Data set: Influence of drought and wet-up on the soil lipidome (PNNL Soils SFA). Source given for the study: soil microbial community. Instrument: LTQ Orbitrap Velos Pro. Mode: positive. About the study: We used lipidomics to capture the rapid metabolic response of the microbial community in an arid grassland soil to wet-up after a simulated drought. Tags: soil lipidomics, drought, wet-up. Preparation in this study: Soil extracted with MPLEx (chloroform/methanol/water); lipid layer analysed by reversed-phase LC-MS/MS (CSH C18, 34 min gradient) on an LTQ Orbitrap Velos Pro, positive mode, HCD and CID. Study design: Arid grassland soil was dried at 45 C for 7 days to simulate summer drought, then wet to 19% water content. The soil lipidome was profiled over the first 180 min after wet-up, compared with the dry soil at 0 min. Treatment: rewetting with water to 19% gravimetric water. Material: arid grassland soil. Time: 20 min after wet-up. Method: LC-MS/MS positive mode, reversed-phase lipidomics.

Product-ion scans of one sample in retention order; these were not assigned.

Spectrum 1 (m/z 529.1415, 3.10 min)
moz=333.1649; rel=5
moz=349.2946; rel=9
moz=351.3086; rel=6
moz=405.0751; rel=32
moz=427.3299; rel=3
moz=445.3241; rel=4
moz=459.1463; rel=46
moz=460.3417; rel=5
moz=461.1750; rel=18
moz=468.3479; rel=3
moz=469.3269; rel=13
moz=471.4005; rel=5
moz=475.3148; rel=7
moz=477.3874; rel=3
moz=483.2982; rel=3
moz=485.2491; rel=3
moz=493.3487; rel=25
moz=494.4123; rel=4
moz=495.4669; rel=4
moz=510.3421; rel=16
moz=511.3403; rel=100
moz=512.3582; rel=7

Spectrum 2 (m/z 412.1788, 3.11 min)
moz=245.0843; rel=16
moz=247.0278; rel=4
moz=263.0951; rel=9
moz=274.1069; rel=8
moz=285.0783; rel=5
moz=303.0895; rel=60
moz=321.1003; rel=47
moz=325.1489; rel=4
moz=327.1943; rel=4
moz=328.1961; rel=3
moz=339.1106; rel=12
moz=341.2109; rel=5
moz=342.2129; rel=4
moz=343.1595; rel=13
moz=344.1931; rel=8
moz=353.1426; rel=6
moz=361.1671; rel=3
moz=371.1519; rel=100
moz=389.1630; rel=66
moz=393.2404; rel=9
moz=394.2439; rel=5
moz=407.1733; rel=18

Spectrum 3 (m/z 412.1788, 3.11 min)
moz=343.1965; rel=3
moz=344.1935; rel=2
moz=371.1114; rel=100
moz=371.7475; rel=3
moz=389.1136; rel=27
moz=393.1983; rel=8
moz=394.2208; rel=12
moz=395.2537; rel=5

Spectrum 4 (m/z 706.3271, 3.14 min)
moz=173.0102; rel=100
moz=258.9743; rel=44
moz=344.9731; rel=47
moz=431.0635; rel=24
moz=517.2017; rel=9
moz=603.4152; rel=4
moz=636.4735; rel=5
moz=637.3766; rel=7
moz=638.4236; rel=8
moz=645.5067; rel=5
moz=646.3581; rel=10
moz=647.2462; rel=4
moz=661.5156; rel=4
moz=662.4836; rel=6
moz=669.4517; rel=4
moz=670.5195; rel=10
moz=671.5414; rel=8
moz=674.4445; rel=4
moz=687.4357; rel=38
moz=688.4354; rel=67
moz=689.4179; rel=31
moz=697.1705; rel=6

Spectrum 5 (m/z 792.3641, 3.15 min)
moz=173.0014; rel=100
moz=258.9174; rel=50
moz=343.3890; rel=4
moz=344.9952; rel=63
moz=430.4786; rel=8
moz=431.1413; rel=30
moz=516.5626; rel=4
moz=517.2802; rel=12
moz=603.2922; rel=8
moz=689.4409; rel=4
moz=723.3995; rel=4
moz=730.4913; rel=5
moz=732.3281; rel=13
moz=733.4493; rel=3
moz=748.4857; rel=12
moz=756.3906; rel=13
moz=757.4572; rel=4
moz=760.4493; rel=8
moz=762.4198; rel=5
moz=764.4286; rel=8
moz=774.4510; rel=96
moz=775.4967; rel=20

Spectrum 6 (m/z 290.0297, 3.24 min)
moz=123.0946; rel=6
moz=170.0058; rel=4
moz=187.0934; rel=9
moz=197.1622; rel=6
moz=219.1319; rel=7
moz=229.0865; rel=5
moz=230.1259; rel=5
moz=231.2842; rel=10
moz=232.1718; rel=7
moz=233.0887; rel=5
moz=234.0981; rel=6
moz=243.2076; rel=10
moz=244.2169; rel=5
moz=248.0815; rel=5
moz=253.1407; rel=5
moz=255.3156; rel=11
moz=258.1278; rel=4
moz=261.2461; rel=12
moz=262.1604; rel=12
moz=271.1761; rel=88
moz=272.1520; rel=100
moz=273.1859; rel=66

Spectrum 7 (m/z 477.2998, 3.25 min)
moz=323.2365; rel=3
moz=357.2949; rel=5
moz=367.2281; rel=14
moz=375.2231; rel=6
moz=391.2532; rel=5
moz=393.2547; rel=20
moz=395.2424; rel=5
moz=401.2173; rel=3
moz=403.2369; rel=4
moz=407.2446; rel=5
moz=417.2366; rel=9
moz=419.2666; rel=5
moz=421.2532; rel=9
moz=431.2787; rel=5
moz=433.2634; rel=3
moz=435.2491; rel=10
moz=441.2385; rel=12
moz=449.3039; rel=11
moz=458.2383; rel=5
moz=459.2855; rel=100
moz=460.3584; rel=6
moz=477.2934; rel=6

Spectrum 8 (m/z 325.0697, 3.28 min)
moz=136.9741; rel=2
moz=205.0859; rel=3
moz=213.0337; rel=5
moz=223.0831; rel=3
moz=237.1581; rel=6
moz=239.0807; rel=3
moz=241.1433; rel=2
moz=247.0347; rel=4
moz=251.1609; rel=7
moz=253.1109; rel=4
moz=265.0239; rel=15
moz=267.0563; rel=19
moz=269.0460; rel=4
moz=279.2707; rel=7
moz=281.1183; rel=3
moz=283.1192; rel=8
moz=289.1365; rel=17
moz=293.1574; rel=5
moz=297.1802; rel=5
moz=306.1418; rel=22
moz=307.1307; rel=100
moz=308.1711; rel=8

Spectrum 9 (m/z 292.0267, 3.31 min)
moz=135.1274; rel=7
moz=151.1206; rel=7
moz=162.9846; rel=6
moz=168.1083; rel=6
moz=170.0651; rel=28
moz=194.1686; rel=8
moz=221.0891; rel=6
moz=231.0700; rel=6
moz=234.1274; rel=10
moz=245.1491; rel=8
moz=246.0682; rel=9
moz=247.1262; rel=12
moz=248.0268; rel=6
moz=250.2043; rel=6
moz=255.0896; rel=9
moz=256.0820; rel=9
moz=257.2370; rel=39
moz=263.1591; rel=9
moz=264.2020; rel=9
moz=273.1299; rel=77
moz=274.1250; rel=100
moz=275.1636; rel=98

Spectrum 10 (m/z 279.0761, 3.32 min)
moz=123.1230; rel=4
moz=151.1781; rel=3
moz=177.1031; rel=3
moz=191.1480; rel=4
moz=193.1370; rel=5
moz=195.1543; rel=4
moz=201.1315; rel=4
moz=203.1203; rel=4
moz=207.1009; rel=3
moz=208.9565; rel=3
moz=219.2041; rel=6
moz=221.1613; rel=9
moz=223.0745; rel=19
moz=233.1368; rel=8
moz=235.0996; rel=4
moz=237.1280; rel=9
moz=243.1479; rel=16
moz=247.1871; rel=4
moz=251.1169; rel=3
moz=260.1696; rel=7
moz=261.1241; rel=100
moz=262.1890; rel=4

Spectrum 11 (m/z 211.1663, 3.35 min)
moz=95.1261; rel=4
moz=99.1190; rel=4
moz=109.1328; rel=7
moz=123.0578; rel=3
moz=127.1326; rel=4
moz=135.1125; rel=3
moz=137.1408; rel=2
moz=147.0547; rel=11
moz=151.0947; rel=13
moz=153.0711; rel=8
moz=165.1555; rel=7
moz=167.0901; rel=2
moz=169.0296; rel=5
moz=175.0798; rel=20
moz=179.1300; rel=2
moz=193.0546; rel=100

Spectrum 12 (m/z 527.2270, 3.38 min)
moz=153.0551; rel=8
moz=160.9956; rel=6
moz=171.0808; rel=8
moz=301.1588; rel=2
moz=313.1161; rel=8
moz=331.1128; rel=13
moz=349.1345; rel=51
moz=455.1474; rel=2
moz=467.3247; rel=6
moz=469.3305; rel=2
moz=473.2777; rel=2
moz=481.2393; rel=3
moz=483.4361; rel=2
moz=491.2959; rel=10
moz=492.3415; rel=2
moz=499.2707; rel=2
moz=508.6515; rel=17
moz=509.2923; rel=100
moz=510.2729; rel=5

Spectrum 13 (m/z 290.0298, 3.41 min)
moz=161.1475; rel=7
moz=181.1829; rel=5
moz=189.1985; rel=8
moz=205.1856; rel=5
moz=206.1126; rel=6
moz=212.9222; rel=9
moz=220.1146; rel=6
moz=227.2531; rel=6
moz=228.9930; rel=10
moz=232.1365; rel=6
moz=234.1030; rel=7
moz=243.2865; rel=5
moz=245.2251; rel=9
moz=246.2870; rel=12
moz=247.3056; rel=19
moz=248.1951; rel=10
moz=253.2035; rel=6
moz=254.2064; rel=9
moz=271.2353; rel=64
moz=272.1392; rel=95
moz=273.1678; rel=100
moz=275.3297; rel=5

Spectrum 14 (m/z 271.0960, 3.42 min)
moz=111.0585; rel=8
moz=113.1046; rel=14
moz=125.1440; rel=6
moz=157.1937; rel=6
moz=159.1677; rel=5
moz=171.0070; rel=14
moz=179.2187; rel=6
moz=187.1534; rel=5
moz=201.2065; rel=6
moz=211.1319; rel=10
moz=213.1515; rel=7
moz=215.0233; rel=7
moz=217.1880; rel=6
moz=225.1669; rel=23
moz=227.1128; rel=12
moz=229.1391; rel=20
moz=235.1068; rel=9
moz=239.1590; rel=12
moz=243.2230; rel=15
moz=252.2471; rel=11
moz=253.1349; rel=100
moz=254.0880; rel=82

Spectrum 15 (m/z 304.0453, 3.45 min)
moz=122.0809; rel=1
moz=183.1741; rel=30
moz=256.2272; rel=1
moz=284.0392; rel=5
moz=286.0608; rel=3
moz=304.0459; rel=100

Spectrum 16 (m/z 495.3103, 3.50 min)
moz=133.1009; rel=8
moz=135.1167; rel=14
moz=147.1169; rel=6
moz=151.1116; rel=6
moz=323.2364; rel=8
moz=325.1788; rel=6
moz=341.2462; rel=7
moz=343.1900; rel=10
moz=355.1900; rel=6
moz=367.2250; rel=6
moz=375.2322; rel=7
moz=391.2266; rel=12
moz=393.2418; rel=27
moz=407.2568; rel=8
moz=409.2368; rel=9
moz=411.2524; rel=22
moz=421.2373; rel=7
moz=435.2531; rel=6
moz=449.3057; rel=6
moz=459.2895; rel=22
moz=477.3003; rel=69
moz=495.3127; rel=100

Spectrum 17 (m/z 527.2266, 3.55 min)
moz=123.0657; rel=2
moz=153.0703; rel=17
moz=161.0186; rel=8
moz=171.0447; rel=13
moz=179.0059; rel=3
moz=313.1388; rel=12
moz=331.1521; rel=28
moz=349.1504; rel=56
moz=459.3291; rel=2
moz=467.2939; rel=4
moz=469.2516; rel=2
moz=481.3825; rel=2
moz=491.3557; rel=7
moz=492.4248; rel=2
moz=508.6712; rel=15
moz=509.3033; rel=100
moz=510.3012; rel=7

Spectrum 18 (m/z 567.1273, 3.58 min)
moz=337.1717; rel=4
moz=436.3621; rel=5
moz=453.5291; rel=6
moz=454.3367; rel=32
moz=468.4191; rel=11
moz=479.2741; rel=8
moz=499.3060; rel=6
moz=506.3791; rel=4
moz=507.3443; rel=13
moz=509.3492; rel=7
moz=521.4407; rel=5
moz=522.5083; rel=4
moz=523.4211; rel=4
moz=530.3563; rel=4
moz=531.3606; rel=19
moz=532.4354; rel=5
moz=535.2787; rel=5
moz=539.4091; rel=9
moz=548.3453; rel=34
moz=549.3597; rel=100
moz=550.4003; rel=14
moz=558.1614; rel=4

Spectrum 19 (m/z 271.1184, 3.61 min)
moz=113.1451; rel=4
moz=121.1014; rel=4
moz=161.1076; rel=5
moz=173.1121; rel=9
moz=174.9457; rel=7
moz=196.1552; rel=4
moz=197.1631; rel=6
moz=199.1436; rel=4
moz=201.1038; rel=7
moz=211.0589; rel=19
moz=213.0725; rel=6
moz=215.1375; rel=4
moz=225.0973; rel=14
moz=227.1209; rel=8
moz=229.1337; rel=9
moz=235.0886; rel=15
moz=242.2061; rel=4
moz=243.1273; rel=25
moz=250.8030; rel=5
moz=252.1558; rel=12
moz=253.0659; rel=100
moz=254.2492; rel=14

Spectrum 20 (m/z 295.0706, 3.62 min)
moz=123.0554; rel=2
moz=149.1095; rel=7
moz=170.1548; rel=3
moz=235.1518; rel=3
moz=237.2023; rel=2
moz=239.0841; rel=9
moz=241.1856; rel=3
moz=249.2278; rel=4
moz=259.1627; rel=12
moz=267.2575; rel=2
moz=276.1988; rel=11
moz=277.1643; rel=100
moz=278.1799; rel=9

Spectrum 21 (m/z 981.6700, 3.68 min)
moz=369.2715; rel=4
moz=440.2879; rel=3
moz=454.3238; rel=2
moz=482.3993; rel=9
moz=511.4218; rel=3
moz=550.4895; rel=2
moz=553.4714; rel=7
moz=567.5639; rel=2
moz=595.4935; rel=20
moz=613.5027; rel=5
moz=621.4452; rel=2
moz=624.4766; rel=13
moz=666.5306; rel=21
moz=684.5965; rel=3
moz=692.5179; rel=3
moz=709.7009; rel=4
moz=719.5590; rel=2
moz=737.5699; rel=88
moz=755.5892; rel=7
moz=850.6392; rel=100
moz=851.5295; rel=3
moz=963.7850; rel=12

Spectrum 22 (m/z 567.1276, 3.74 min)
moz=245.1783; rel=4
moz=436.3079; rel=8
moz=454.2994; rel=25
moz=468.4178; rel=6
moz=479.2336; rel=6
moz=495.3547; rel=3
moz=498.3350; rel=4
moz=499.3155; rel=8
moz=507.2078; rel=12
moz=509.2831; rel=7
moz=511.1930; rel=4
moz=513.3472; rel=4
moz=521.3206; rel=5
moz=523.3496; rel=4
moz=531.4308; rel=16
moz=532.3643; rel=4
moz=535.3723; rel=5
moz=537.4238; rel=4
moz=539.4500; rel=5
moz=548.3209; rel=41
moz=549.3392; rel=100
moz=550.3785; rel=6

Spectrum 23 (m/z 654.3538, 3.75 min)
moz=289.1616; rel=3
moz=312.1181; rel=66
moz=326.1388; rel=4
moz=507.4406; rel=3
moz=513.2837; rel=5
moz=523.4453; rel=4
moz=540.4138; rel=3
moz=541.4154; rel=10
moz=554.4676; rel=3
moz=555.4017; rel=4
moz=570.4120; rel=5
moz=586.4579; rel=3
moz=594.4304; rel=4
moz=595.3275; rel=3
moz=596.3908; rel=4
moz=609.4501; rel=3
moz=610.3816; rel=4
moz=618.4166; rel=7
moz=619.4072; rel=5
moz=626.5379; rel=6
moz=636.3517; rel=100
moz=637.3618; rel=20

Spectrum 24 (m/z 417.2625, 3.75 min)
moz=149.1324; rel=9
moz=223.0960; rel=9
moz=225.0756; rel=14
moz=256.9646; rel=10
moz=273.1483; rel=11
moz=275.1278; rel=16
moz=281.1372; rel=12
moz=311.2006; rel=10
moz=313.1797; rel=25
moz=325.1795; rel=13
moz=329.2107; rel=16
moz=331.1900; rel=32
moz=339.1944; rel=7
moz=343.1901; rel=22
moz=344.2330; rel=7
moz=349.2004; rel=8
moz=353.2466; rel=8
moz=363.2315; rel=15
moz=371.2553; rel=9
moz=381.2418; rel=100
moz=399.2524; rel=73
moz=417.2591; rel=78

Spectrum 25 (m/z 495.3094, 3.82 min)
moz=107.0853; rel=8
moz=109.1009; rel=10
moz=133.1010; rel=17
moz=135.1166; rel=23
moz=323.2365; rel=10
moz=325.1792; rel=11
moz=341.1749; rel=13
moz=341.2452; rel=7
moz=343.1900; rel=15
moz=351.2278; rel=9
moz=365.2450; rel=8
moz=375.2309; rel=11
moz=391.2269; rel=9
moz=393.2415; rel=39
moz=409.2376; rel=11
moz=411.2523; rel=27
moz=421.2371; rel=12
moz=435.2538; rel=9
moz=449.3049; rel=9
moz=459.2891; rel=33
moz=477.3003; rel=87
moz=495.3127; rel=100

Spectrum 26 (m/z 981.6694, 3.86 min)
moz=369.2800; rel=5
moz=482.4155; rel=9
moz=500.4572; rel=3
moz=511.4578; rel=3
moz=553.4105; rel=7
moz=567.4680; rel=3
moz=595.4960; rel=18
moz=613.5046; rel=5
moz=624.4822; rel=13
moz=666.5311; rel=23
moz=684.5709; rel=3
moz=692.5883; rel=3
moz=709.6863; rel=5
moz=719.6214; rel=3
moz=737.5775; rel=83
moz=738.3539; rel=3
moz=755.6012; rel=6
moz=850.6829; rel=100
moz=851.5906; rel=4
moz=945.6840; rel=3
moz=963.0298; rel=4
moz=963.7731; rel=23

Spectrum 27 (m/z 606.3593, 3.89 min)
moz=295.1542; rel=12
moz=376.1281; rel=6
moz=394.2779; rel=21
moz=408.3529; rel=10
moz=422.3222; rel=7
moz=462.3757; rel=5
moz=469.4821; rel=5
moz=479.4093; rel=8
moz=493.3645; rel=48
moz=507.3054; rel=100
moz=521.3815; rel=17
moz=530.4368; rel=14
moz=535.3583; rel=24
moz=547.3333; rel=6
moz=560.6918; rel=5
moz=561.4392; rel=19
moz=570.5178; rel=8
moz=571.5277; rel=22
moz=578.4033; rel=88
moz=587.4348; rel=13
moz=588.4332; rel=70
moz=589.4159; rel=22

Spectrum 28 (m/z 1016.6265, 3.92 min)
moz=592.4700; rel=3
moz=625.4688; rel=3
moz=643.4852; rel=40
moz=661.4635; rel=100
moz=675.6158; rel=3
moz=679.5425; rel=3
moz=833.7471; rel=3
moz=851.7657; rel=4
moz=972.8278; rel=3
moz=980.8863; rel=3
moz=998.7701; rel=47
moz=999.7341; rel=3

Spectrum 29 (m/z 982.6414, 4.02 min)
moz=173.1282; rel=16
moz=201.1230; rel=26
moz=256.1652; rel=15
moz=296.1964; rel=35
moz=310.2173; rel=16
moz=314.2067; rel=25
moz=328.2473; rel=31
moz=356.2427; rel=34
moz=369.2488; rel=22
moz=397.2431; rel=32
moz=409.2806; rel=17
moz=425.2641; rel=71
moz=427.2903; rel=18
moz=443.2745; rel=18
moz=478.3010; rel=25
moz=496.3111; rel=28
moz=510.3566; rel=36
moz=538.3478; rel=49
moz=581.4019; rel=21
moz=591.3854; rel=45
moz=609.3956; rel=100
moz=627.4061; rel=28

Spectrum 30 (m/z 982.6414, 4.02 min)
moz=558.4181; rel=4
moz=609.4873; rel=27
moz=627.4755; rel=100
moz=628.1873; rel=4
moz=641.4664; rel=2
moz=737.6002; rel=2
moz=850.6756; rel=2
moz=851.7056; rel=4
moz=964.7886; rel=16
